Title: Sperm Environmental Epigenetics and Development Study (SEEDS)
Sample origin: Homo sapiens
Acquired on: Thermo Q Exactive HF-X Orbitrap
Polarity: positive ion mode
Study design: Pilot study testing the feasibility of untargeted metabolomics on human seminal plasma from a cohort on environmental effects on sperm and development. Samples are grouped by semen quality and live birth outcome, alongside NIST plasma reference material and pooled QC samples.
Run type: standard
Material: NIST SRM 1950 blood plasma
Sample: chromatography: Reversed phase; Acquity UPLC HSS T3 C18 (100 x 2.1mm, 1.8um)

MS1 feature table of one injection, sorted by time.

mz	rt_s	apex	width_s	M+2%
262.9162	255	1.9e5	47	-
125.0599	255	1.6e5	52	-
137.0296	255	1.3e5	18	-
125.0391	257	4.7e6	98	-
162.9915	257	3.3e6	415	4
176.0741	257	1.7e6	6	-
241.9540	257	1.0e6	578	-
126.0550	257	9.2e5	6	-
173.0247	257	1.8e5	15	-
142.9495	257	1.6e5	15	-
108.9594	257	1.6e5	37	-
255.9698	257	1.3e5	11	-
136.9926	257	1.2e5	15	-
119.9869	257	1.2e5	17	-
140.0683	258	8.2e6	129	-
146.1177	258	4.5e6	6	-
203.0537	258	3.5e6	6	-
111.0442	258	2.8e6	6	-
151.0367	258	2.0e6	4	-
80.9479	258	2.6e5	58	-
187.0578	258	2.3e5	60	-
149.0157	258	1.6e5	17	-
152.0086	258	1.3e5	9	-
123.0442	260	8.7e5	17	-
170.0965	260	1.8e5	60	-
127.1120	260	1.4e5	17	-
72.0445	261	1.4e5	9	-
87.9607	263	1.5e5	60	-
141.0523	264	7.7e6	6	-
203.0227	264	5.8e6	5	-
218.9951	264	3.8e6	5	-
235.0489	264	3.2e6	5	-
163.0343	264	2.7e6	5	-
221.0333	264	1.7e6	6	-
120.0809	264	8.0e5	7	-
134.0602	266	4.1e6	4	-
186.0527	266	1.1e6	4	-
156.0423	266	7.9e5	160	-
172.0369	266	4.5e5	7	-
132.0445	267	1.9e6	6	-
